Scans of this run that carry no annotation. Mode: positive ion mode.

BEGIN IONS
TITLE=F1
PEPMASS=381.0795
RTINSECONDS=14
118.0871 100
143.0217 5
155.0280 7
161.0302 5
173.0292 7
191.0395 7
192.0535 6
200.0443 15
203.0516 21
248.8977 6
381.0795 12
END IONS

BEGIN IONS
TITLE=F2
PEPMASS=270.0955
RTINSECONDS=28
109.0299 5
135.0314 17
136.0625 95
137.0620 9
138.0908 4
152.0576 100
153.0406 7
153.0583 10
169.0507 8
END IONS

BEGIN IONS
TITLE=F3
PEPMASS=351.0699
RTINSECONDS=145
117.0360 6
135.0444 23
145.0296 17
163.0392 100
END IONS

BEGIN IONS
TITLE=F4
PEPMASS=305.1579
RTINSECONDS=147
98.9780 1
123.0839 1
130.0673 3
135.0449 2
137.0604 10
143.0008 1
157.0780 3
158.0617 4
163.0393 6
175.0889 2
181.0595 2
249.0302 1
305.1575 100
END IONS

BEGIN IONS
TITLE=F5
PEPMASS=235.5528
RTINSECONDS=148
89.0401 14
117.0341 14
124.9923 23
135.0450 45
135.0831 4
143.0022 10
145.0281 28
152.9877 9
161.0141 8
163.0392 100
164.0415 9
167.0036 7
170.9970 6
185.0121 14
189.0071 9
203.0241 5
213.0095 10
231.0190 18
END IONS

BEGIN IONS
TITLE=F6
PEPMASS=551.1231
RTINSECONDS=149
135.0450 4
145.0291 7
163.0400 100
164.0435 9
273.0310 5
377.0829 6
393.0498 5
411.0619 11
429.0715 16
END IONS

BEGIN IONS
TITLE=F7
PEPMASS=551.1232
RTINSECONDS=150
145.0281 8
163.0399 100
164.0422 10
273.0276 8
393.0494 4
405.0715 5
411.0613 13
429.0718 11
END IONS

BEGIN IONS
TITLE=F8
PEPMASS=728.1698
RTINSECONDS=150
163.0396 33
164.0435 4
377.0853 100
378.0880 13
END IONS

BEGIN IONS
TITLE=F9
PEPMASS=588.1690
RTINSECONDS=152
163.0389 24
177.0580 4
215.0520 6
234.0757 35
235.0785 4
265.1192 5
359.0693 5
377.0847 100
378.0889 24
381.1146 15
END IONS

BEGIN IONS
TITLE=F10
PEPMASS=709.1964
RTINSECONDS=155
139.0410 6
145.0293 5
163.0396 100
164.0424 8
269.0822 6
279.0718 4
295.0620 52
296.0667 12
297.0818 7
309.0754 4
313.0709 6
326.0736 5
341.0694 8
355.1056 4
END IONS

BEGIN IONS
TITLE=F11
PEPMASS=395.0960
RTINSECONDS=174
163.0378 8
216.0888 12
219.0631 16
261.0759 7
393.2097 100
395.0938 66
END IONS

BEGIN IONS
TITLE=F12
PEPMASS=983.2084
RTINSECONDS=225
301.0710 50
302.0758 8
331.0822 100
332.0844 18
333.0880 4
477.1025 35
478.1025 8
479.1021 5
507.1141 70
508.1161 23
509.1152 5
END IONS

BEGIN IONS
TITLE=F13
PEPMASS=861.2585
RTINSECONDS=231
269.0814 100
270.0849 18
431.1341 16
432.1382 4
END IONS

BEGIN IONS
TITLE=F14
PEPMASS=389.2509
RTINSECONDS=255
105.0339 4
137.0596 10
197.0495 4
225.1145 4
331.0830 4
359.0467 4
387.1767 4
389.2514 100
END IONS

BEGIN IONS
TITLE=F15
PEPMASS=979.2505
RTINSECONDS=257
285.0766 100
286.0797 17
447.1276 19
448.1313 5
END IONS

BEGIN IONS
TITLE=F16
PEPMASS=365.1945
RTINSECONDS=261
133.1000 3
137.0599 3
150.1003 3
157.0208 3
209.1185 3
237.1154 3
277.1416 3
285.0738 5
307.1555 3
363.1764 6
363.2348 3
365.1941 100
END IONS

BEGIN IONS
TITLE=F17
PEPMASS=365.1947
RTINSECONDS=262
110.9776 6
120.0835 6
123.0434 6
136.0629 6
137.0559 4
159.1149 5
179.0697 8
235.0929 5
247.0235 5
261.1465 5
299.0549 5
305.1715 5
307.1480 6
309.1624 5
362.2367 6
363.0783 4
363.1771 9
363.2091 8
365.1935 100
END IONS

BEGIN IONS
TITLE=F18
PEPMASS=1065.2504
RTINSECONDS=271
285.0766 100
286.0800 18
533.1297 41
534.1323 14
END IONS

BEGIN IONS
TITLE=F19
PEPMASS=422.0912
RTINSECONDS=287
181.0341 21
269.0831 9
288.0550 100
289.0562 12
297.0600 56
298.0604 5
329.0345 5
END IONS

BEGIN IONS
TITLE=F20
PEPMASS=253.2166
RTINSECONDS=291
67.0565 5
81.0722 8
93.0720 6
95.0876 7
105.0711 6
108.0246 5
121.0299 100
121.1009 4
131.0917 4
133.0993 5
135.0836 6
135.1171 5
137.0973 5
149.0604 90
149.0948 4
150.0635 13
161.1360 4
177.0900 9
193.0860 8
205.1233 20
END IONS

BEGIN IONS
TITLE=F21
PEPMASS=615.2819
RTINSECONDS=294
86.0982 24
105.0339 39
118.0677 8
120.0805 15
146.0604 100
147.0637 12
148.0762 56
176.0715 35
188.1456 9
231.1488 19
236.1090 7
259.1460 40
265.0854 9
275.1407 31
282.1129 20
295.1648 9
299.1402 14
321.1268 19
349.1994 12
351.2133 12
383.1944 11
440.2180 13
END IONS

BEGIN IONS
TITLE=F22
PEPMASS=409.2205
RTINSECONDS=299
101.0600 12
118.0866 20
121.1042 7
123.0415 5
131.0043 11
163.0741 8
177.0911 8
179.0677 8
179.1027 6
191.1086 6
195.1016 6
221.0753 6
231.0927 7
273.1083 7
275.1616 6
331.1591 7
349.1640 10
349.1949 10
351.1436 6
375.2136 9
407.2414 21
409.2225 100
END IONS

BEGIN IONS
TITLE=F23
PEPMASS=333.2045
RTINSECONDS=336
93.0714 5
105.0709 6
116.0037 5
123.0807 12
157.0166 9
159.1144 6
195.0618 6
331.0935 7
331.1839 17
333.2062 100
END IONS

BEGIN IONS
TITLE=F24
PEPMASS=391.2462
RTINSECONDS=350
132.0674 11
161.0966 5
249.1028 5
269.1056 7
273.1136 6
311.1521 7
347.1818 5
353.1985 12
357.2042 6
371.2075 6
389.2014 6
389.2230 7
391.2460 100
END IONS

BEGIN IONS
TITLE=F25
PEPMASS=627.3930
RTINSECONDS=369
315.1631 36
316.1681 8
333.1744 100
334.1783 23
351.1842 57
352.1883 13
625.3170 5
END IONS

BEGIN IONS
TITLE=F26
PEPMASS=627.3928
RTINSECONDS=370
315.1634 32
316.1677 7
333.1744 100
334.1776 21
351.1845 68
352.1877 13
END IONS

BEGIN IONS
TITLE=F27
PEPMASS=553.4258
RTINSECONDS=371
95.0859 15
107.0870 12
109.1019 12
121.1016 11
131.0868 13
133.1032 11
145.1016 18
157.1025 22
159.1185 22
161.1328 10
171.1166 18
173.1350 13
185.1332 13
187.1477 11
199.1495 14
213.1666 13
227.1791 10
313.2181 11
327.2315 10
517.4061 12
535.4179 16
553.4241 100
END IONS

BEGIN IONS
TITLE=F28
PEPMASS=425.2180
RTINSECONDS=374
119.0862 10
123.0427 8
135.0825 6
147.1188 6
163.0748 8
179.0655 11
181.0818 6
193.0828 7
223.0932 8
235.1344 6
237.1106 22
251.0991 6
251.1252 6
295.1565 7
315.1638 32
333.1747 100
334.1783 14
335.1828 9
351.1827 31
352.1917 10
353.1834 6
423.2393 9
END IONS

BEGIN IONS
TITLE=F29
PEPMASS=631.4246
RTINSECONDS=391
195.0966 4
197.0776 6
237.1086 6
295.1519 5
317.1799 32
318.1845 6
318.2412 6
335.1906 100
336.1940 17
353.2006 78
354.2041 13
END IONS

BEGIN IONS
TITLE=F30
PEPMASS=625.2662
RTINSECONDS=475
477.9909 5
538.2603 5
540.0057 12
558.0151 6
622.0283 100
623.0317 28
625.2646 10
END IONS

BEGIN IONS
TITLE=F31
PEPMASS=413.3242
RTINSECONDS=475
123.0423 11
123.0805 3
179.0695 4
179.1063 3
207.0995 3
209.0782 6
223.0963 5
237.1125 5
331.2184 10
343.2216 5
345.2376 4
411.1983 5
413.3225 100
END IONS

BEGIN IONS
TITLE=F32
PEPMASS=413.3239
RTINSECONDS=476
95.0868 7
107.0781 6
123.0416 10
137.0603 6
138.0427 6
193.0857 7
209.0806 13
223.0952 11
251.0894 7
331.2212 6
337.1339 5
343.2199 5
345.2405 7
376.3158 8
411.1956 6
413.3246 100
END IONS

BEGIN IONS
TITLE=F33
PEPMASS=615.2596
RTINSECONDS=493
123.0429 13
137.0595 12
164.0780 6
179.0704 9
181.0829 14
193.0832 6
195.0962 8
197.0768 9
237.1123 9
251.1263 6
255.1223 8
295.1495 8
296.1548 7
311.1491 7
323.1435 6
325.1592 5
329.1581 8
351.1821 6
539.2407 100
540.2507 28
541.2466 9
613.4331 6
END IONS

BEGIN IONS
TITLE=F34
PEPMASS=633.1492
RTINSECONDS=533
123.0459 6
137.0582 15
155.0691 6
179.0678 7
179.1096 5
181.0823 9
193.0846 6
197.0789 8
209.0770 5
223.0700 8
237.1109 14
267.1211 5
295.1537 13
309.1586 5
311.1517 5
329.1549 5
341.1577 5
351.1761 7
357.0697 7
369.1824 6
631.4275 6
633.1479 100
END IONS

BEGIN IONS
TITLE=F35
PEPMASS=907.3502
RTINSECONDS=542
181.0845 4
211.0937 4
237.1096 6
255.1215 4
269.1359 4
271.1199 6
344.1840 4
397.1855 5
459.2203 3
907.3488 100
END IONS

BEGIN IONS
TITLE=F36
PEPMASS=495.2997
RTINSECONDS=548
121.0627 4
123.0415 9
123.0801 3
163.0733 4
177.0868 4
179.0671 5
181.0822 5
193.0841 7
194.0876 4
197.0798 3
205.0860 4
209.0821 4
235.1222 4
237.1114 13
251.1312 4
279.1179 4
293.1418 4
295.1492 7
307.1508 5
309.1735 4
349.1622 4
495.2995 100
END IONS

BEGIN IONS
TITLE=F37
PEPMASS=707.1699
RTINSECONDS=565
123.0411 10
181.0838 8
197.0802 10
216.9225 4
226.9580 6
237.1120 7
249.1125 4
251.1302 8
255.1206 5
295.1516 5
311.1450 7
313.1598 4
323.1418 5
325.1638 4
351.1809 8
365.2011 5
369.1895 5
385.1852 4
409.2181 5
705.3760 8
705.4944 4
707.1689 100
END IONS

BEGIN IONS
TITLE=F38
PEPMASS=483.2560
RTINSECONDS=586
123.0429 60
137.0575 20
163.0750 15
177.0896 14
179.0666 17
179.1059 17
181.0842 37
193.0818 29
195.1005 28
197.0798 21
221.1148 19
223.0944 25
235.1314 15
237.1104 100
251.1250 21
295.1509 42
309.1693 18
351.1789 16
353.1983 26
481.2372 18
481.2711 22
483.2583 26
END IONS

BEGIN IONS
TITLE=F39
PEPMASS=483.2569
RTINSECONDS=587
121.0621 17
123.0423 82
137.0576 31
177.0910 18
179.0692 51
181.0849 67
193.0842 21
195.1007 39
197.0807 21
209.0798 39
223.0904 23
235.1304 28
237.1102 100
251.1261 25
279.1575 20
293.1342 25
295.1524 58
296.1584 16
309.1703 19
353.1918 23
481.2628 28
483.2507 26
END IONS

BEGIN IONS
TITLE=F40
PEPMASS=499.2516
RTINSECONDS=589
123.0422 78
137.0577 32
158.9655 15
177.0914 22
179.0704 29
181.0859 43
193.0840 21
195.0998 33
197.0793 41
209.0765 26
226.9518 16
235.1312 20
237.1100 100
251.1277 28
253.1419 22
293.1367 20
295.1521 40
309.1673 22
311.1462 23
325.1635 22
369.1884 18
497.2714 19
END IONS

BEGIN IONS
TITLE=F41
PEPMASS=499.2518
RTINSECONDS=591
123.0428 100
137.0570 32
179.0703 50
179.1058 31
181.0849 54
193.0851 40
195.1011 56
197.0820 29
209.0774 30
223.0954 32
235.1316 31
237.1105 79
251.1258 45
253.1076 24
253.1424 27
293.1386 21
295.1504 26
309.1707 32
311.1486 43
369.1859 24
497.2758 36
499.2529 29
END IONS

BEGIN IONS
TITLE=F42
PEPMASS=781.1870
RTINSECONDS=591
121.0616 6
123.0434 13
137.0608 6
181.0831 7
193.0847 5
197.0789 7
209.0774 11
216.9242 7
223.0947 8
226.9523 7
237.1105 9
253.1386 6
255.1216 5
267.1232 5
295.1516 9
311.1457 7
383.1990 5
409.1836 5
409.2174 8
423.2023 6
425.2152 7
781.1879 100
END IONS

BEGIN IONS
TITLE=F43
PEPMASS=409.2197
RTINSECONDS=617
121.0633 11
123.0418 20
177.0900 15
179.0684 58
179.1048 19
181.0841 11
193.0853 14
195.0990 20
221.1162 12
223.0946 27
235.1302 9
237.1100 100
238.1102 11
249.1080 9
291.1566 12
293.1386 16
295.1530 17
349.1646 18
349.1962 14
351.1773 35
407.2120 16
409.2216 40
END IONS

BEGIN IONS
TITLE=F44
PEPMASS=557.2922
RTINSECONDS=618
123.0423 50
137.0578 37
179.0686 35
181.0851 53
193.0843 28
195.1018 27
197.0787 34
209.0795 36
223.0958 33
226.9512 18
235.1301 21
237.1115 100
251.1269 45
253.1448 20
255.1204 20
267.1237 20
293.1758 20
295.1531 49
309.1650 30
311.1439 41
369.1877 23
555.2849 21
END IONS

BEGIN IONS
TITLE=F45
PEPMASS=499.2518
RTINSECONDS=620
123.0426 71
137.0589 26
153.0515 19
165.0537 22
177.0913 29
179.0689 49
181.0840 62
193.0833 45
195.0982 37
197.0806 37
209.0799 25
223.0947 30
235.1311 35
237.1108 100
251.1238 34
267.1201 20
295.1520 47
309.1679 29
311.1465 27
325.1661 22
497.2740 31
499.2528 18
END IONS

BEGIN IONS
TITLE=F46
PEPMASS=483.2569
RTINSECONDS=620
123.0426 59
137.0573 24
179.0693 43
181.0846 52
193.0841 29
195.1013 49
209.0804 18
209.1133 16
223.0938 16
235.1325 44
237.1109 100
251.1262 31
253.1037 18
293.1385 31
295.1524 46
296.1595 18
311.1482 23
351.1776 27
353.1966 16
481.2415 27
481.2708 21
483.2581 29
END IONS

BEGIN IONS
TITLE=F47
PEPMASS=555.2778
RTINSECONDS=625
123.0425 73
137.0591 42
177.0902 19
179.0685 24
181.0845 52
193.0845 30
195.1006 41
209.0785 25
223.0939 30
235.1325 42
237.1102 100
251.1259 43
253.1057 21
253.1444 25
279.1185 19
293.1747 27
295.1526 66
311.1476 31
351.1821 25
365.2003 21
369.1861 19
553.2953 28
END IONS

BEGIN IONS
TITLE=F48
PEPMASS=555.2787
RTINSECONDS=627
123.0423 53
137.0591 34
158.9648 25
177.0891 25
179.0679 43
181.0845 50
193.0831 53
195.1010 49
197.0793 24
209.0799 33
226.9526 22
235.1327 36
237.1096 100
251.1259 32
267.1209 29
293.1403 40
295.1523 50
309.1334 20
309.1599 20
311.1482 29
367.2026 22
553.2623 25
END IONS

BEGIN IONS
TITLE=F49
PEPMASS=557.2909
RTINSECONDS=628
123.0434 69
137.0571 28
179.0684 23
181.0852 67
193.0838 28
195.0997 48
197.0791 29
209.0789 31
216.9209 28
223.0971 27
226.9522 20
235.1301 31
237.1110 100
267.1185 22
295.1510 63
307.1537 23
309.1681 19
311.1465 36
351.1800 27
353.1953 24
555.3157 21
557.2900 32
END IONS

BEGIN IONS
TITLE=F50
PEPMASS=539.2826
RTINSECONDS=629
123.0424 50
137.0587 27
179.0705 35
181.0822 35
193.0819 32
195.0990 46
197.0813 17
200.9533 15
209.0804 24
221.1141 17
223.0954 35
235.1317 26
237.1103 100
251.1258 38
277.1401 21
281.1319 16
282.2815 22
293.1356 17
295.1505 45
351.1762 29
537.2680 26
539.2816 40
END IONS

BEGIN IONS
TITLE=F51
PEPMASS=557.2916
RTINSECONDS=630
123.0425 100
137.0580 31
158.9660 21
179.0684 32
181.0851 59
193.0843 24
195.1010 47
197.0799 35
209.0790 35
223.0959 30
235.1302 28
237.1105 98
251.1273 34
253.1080 24
267.1216 24
269.1365 22
293.1356 28
295.1502 46
309.1684 31
311.1455 34
555.2725 25
555.3206 25
END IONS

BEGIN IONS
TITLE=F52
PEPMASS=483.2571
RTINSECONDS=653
123.0423 66
137.0575 17
179.0674 34
179.1045 15
181.0839 48
193.0844 26
195.0997 39
197.0788 17
209.0787 28
221.1161 18
223.0969 21
235.1302 25
237.1114 100
251.1239 20
277.1414 17
293.1377 16
295.1530 53
311.1848 18
351.1793 23
481.2479 20
481.2717 20
483.2571 32
END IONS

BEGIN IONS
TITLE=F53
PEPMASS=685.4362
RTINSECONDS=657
123.0433 3
137.0576 2
179.0699 1
181.0856 3
193.0836 2
195.0997 2
197.0805 1
209.0788 2
216.9224 2
226.9515 3
237.1107 5
255.1238 1
295.1511 2
311.1484 3
323.1467 2
341.1546 2
367.1744 2
369.1849 2
381.1848 2
385.1841 2
683.4252 2
685.4360 100
END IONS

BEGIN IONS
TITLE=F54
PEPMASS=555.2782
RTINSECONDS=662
121.0631 22
123.0419 70
137.0587 28
158.9643 26
177.0918 20
179.0672 35
181.0840 49
193.0844 44
195.1014 58
197.0787 30
209.0789 33
223.0929 30
235.1306 28
237.1102 100
251.1259 41
295.1499 56
309.1683 30
311.1463 44
351.1750 26
367.1719 20
367.2052 24
553.2947 27
END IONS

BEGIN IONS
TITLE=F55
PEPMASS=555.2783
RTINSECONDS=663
123.0425 81
137.0587 29
158.9649 33
177.0890 27
179.0689 39
181.0848 54
193.0831 40
195.0997 69
197.0809 40
209.0809 25
223.0944 31
235.1312 34
237.1118 100
251.1277 49
267.1239 26
293.1358 29
295.1528 63
307.1546 25
311.1466 45
351.1755 24
553.2940 25
555.2813 34
END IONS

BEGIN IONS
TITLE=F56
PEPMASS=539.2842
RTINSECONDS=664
123.0428 85
137.0588 41
177.0913 27
179.0677 27
181.0849 70
195.1001 61
197.0827 32
200.9534 32
221.1155 26
223.0963 26
235.1296 60
237.1094 100
251.1276 49
279.1593 25
282.2799 28
293.1382 38
295.1529 69
351.1789 34
353.1950 28
537.2628 26
537.3024 26
539.2887 34
END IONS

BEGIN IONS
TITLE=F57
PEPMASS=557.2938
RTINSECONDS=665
90.9775 31
123.0425 86
137.0582 40
158.9648 50
179.0690 40
181.0836 72
193.0826 53
195.1006 91
197.0792 52
209.0788 44
223.0965 33
226.9536 41
235.1326 44
237.1110 100
251.1272 51
295.1521 54
309.1684 33
311.1481 42
369.1869 36
425.2155 32
555.2767 34
557.2919 35
END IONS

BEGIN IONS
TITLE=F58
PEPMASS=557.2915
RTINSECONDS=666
123.0424 80
137.0587 46
158.9636 32
179.0677 34
181.0840 57
193.0843 42
195.0992 68
197.0787 33
209.0794 26
226.9541 33
235.1328 39
237.1086 100
239.1237 25
251.1253 33
267.1221 25
293.1360 26
295.1524 60
311.1464 50
351.1803 27
555.2751 28
555.3170 33
557.2932 45
END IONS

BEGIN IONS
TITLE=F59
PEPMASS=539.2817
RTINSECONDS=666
123.0427 76
179.0701 36
181.0850 67
193.0836 55
195.1000 40
197.0792 35
200.9531 34
209.0790 38
223.0948 21
235.1331 45
237.1111 100
251.1269 39
253.1416 21
267.1214 25
293.1354 23
295.1541 80
311.1464 25
323.1508 22
349.1999 24
351.1750 25
409.2182 25
537.2714 28
END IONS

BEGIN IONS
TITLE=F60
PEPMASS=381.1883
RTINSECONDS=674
121.0612 23
123.0421 46
137.0582 28
179.0702 60
179.1070 19
181.0846 22
183.0642 15
193.0848 40
195.0989 51
209.0804 100
211.0991 15
223.0929 33
237.1102 60
255.1209 15
293.1703 16
321.1328 21
321.1701 19
323.1503 25
325.1661 21
379.1704 26
379.2301 16
381.1875 62
END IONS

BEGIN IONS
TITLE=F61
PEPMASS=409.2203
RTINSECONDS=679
123.0423 20
137.0585 10
177.0902 14
179.0678 61
179.1036 16
181.0842 19
193.0839 17
195.0994 15
205.0467 14
223.0947 29
237.1101 100
238.1140 10
251.1279 11
277.1434 9
291.1571 13
293.1323 12
295.1503 18
349.1651 18
349.1971 15
351.1779 30
407.2031 24
409.2227 30
END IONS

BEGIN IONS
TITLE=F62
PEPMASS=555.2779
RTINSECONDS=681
123.0427 71
158.9654 34
179.0688 40
181.0829 64
193.0839 47
195.0988 38
197.0783 37
209.0775 23
223.0942 33
226.9529 29
235.1335 28
237.1124 100
251.1268 41
253.1057 22
293.1392 25
295.1495 66
309.1669 24
311.1469 59
351.1783 35
365.1930 27
553.2961 32
555.2745 26
END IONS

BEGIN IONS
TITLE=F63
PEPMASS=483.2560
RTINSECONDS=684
123.0427 68
137.0591 17
179.0687 31
181.0850 52
193.0840 21
195.1001 37
197.0783 17
209.0798 20
209.1139 19
223.0935 28
235.1301 21
237.1106 100
251.1255 25
253.1065 16
293.1385 24
295.1530 66
311.1477 17
351.1783 17
353.1960 18
481.2443 25
481.2761 22
483.2567 29
END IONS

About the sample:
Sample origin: Ceratotherium simum simum
Instrument: maXis
Preparation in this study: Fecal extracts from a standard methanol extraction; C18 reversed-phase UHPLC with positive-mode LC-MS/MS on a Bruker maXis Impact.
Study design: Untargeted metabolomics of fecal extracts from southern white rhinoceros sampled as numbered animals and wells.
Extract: methanol
Method: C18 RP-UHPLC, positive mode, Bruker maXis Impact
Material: feces
Title: SD Zoo - TheWilds - Maxis
